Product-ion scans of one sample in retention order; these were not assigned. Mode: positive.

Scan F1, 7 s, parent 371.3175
59.0627 : 10
101.0593 : 19
101.0758 : 3
111.0418 : 12
129.0568 : 73
147.0809 : 53
251.0320 : 5
259.1857 : 5
310.9487 : 16
353.2872 : 70
353.3150 : 6
371.3178 : 100

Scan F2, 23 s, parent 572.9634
104.9879 : 15
186.9909 : 8
244.9622 : 19
262.9874 : 5
268.9926 : 99
269.0208 : 15
408.9689 : 100
433.0088 : 19
490.9622 : 46

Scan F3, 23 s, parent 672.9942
262.9815 : 33
344.9823 : 100
345.0103 : 5
426.9734 : 8
508.9896 : 63
590.9970 : 30
612.9958 : 8
672.9944 : 69

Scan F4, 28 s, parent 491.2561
59.0652 : 2
409.1628 : 100
431.1276 : 7
491.2543 : 22

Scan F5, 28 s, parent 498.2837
111.0890 : 14
155.0719 : 22
173.0809 : 31
173.1001 : 34
217.1140 : 26
261.1218 : 35
261.1432 : 42
372.9622 : 34
481.2096 : 100
481.2488 : 86

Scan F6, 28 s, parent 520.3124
88.1127 : 43
132.1485 : 1
263.0045 : 1
502.1421 : 2
503.1195 : 8
503.1942 : 6
520.3116 : 100

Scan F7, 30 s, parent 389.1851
79.0533 : 2
93.0682 : 2
105.0703 : 56
106.0733 : 29
107.0764 : 8
119.0500 : 3
121.0635 : 7
122.0672 : 4
147.0510 : 3
193.0966 : 2
222.9363 : 2
268.1254 : 3
269.1241 : 2
328.8742 : 3
328.9939 : 2
329.1021 : 3
371.1882 : 2
372.0999 : 2
372.1650 : 2
372.2239 : 3
372.3264 : 4
389.1844 : 100

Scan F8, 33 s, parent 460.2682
74.0976 : 8
91.0497 : 1
105.0704 : 1
107.0837 : 1
119.0856 : 26
129.0542 : 1
133.0647 : 1
135.0800 : 7
147.0679 : 2
281.1385 : 5
387.1874 : 3
397.1886 : 2
397.2179 : 2
399.9849 : 1
415.2086 : 37
425.2678 : 1
443.1939 : 2
460.2665 : 100

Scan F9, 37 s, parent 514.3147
55.0577 : 1
83.0873 : 2
100.1131 : 15
119.0856 : 7
135.0803 : 2
281.1356 : 2
415.2103 : 13
512.6794 : 1
514.3143 : 100

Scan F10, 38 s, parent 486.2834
55.0564 : 1
83.0876 : 2
88.1151 : 1
100.1133 : 22
105.0703 : 2
121.0630 : 1
147.0666 : 1
267.1160 : 1
387.1814 : 12
469.1951 : 3
486.2858 : 100

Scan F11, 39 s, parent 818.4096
119.0860 : 12
135.0800 : 2
267.1210 : 3
281.1375 : 5
295.1192 : 2
387.1783 : 28
404.2083 : 12
415.2105 : 100
432.2381 : 42
818.4100 : 30

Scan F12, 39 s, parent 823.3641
409.1627 : 24
437.1921 : 100
823.3655 : 32

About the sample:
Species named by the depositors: Homo sapiens
Dataset: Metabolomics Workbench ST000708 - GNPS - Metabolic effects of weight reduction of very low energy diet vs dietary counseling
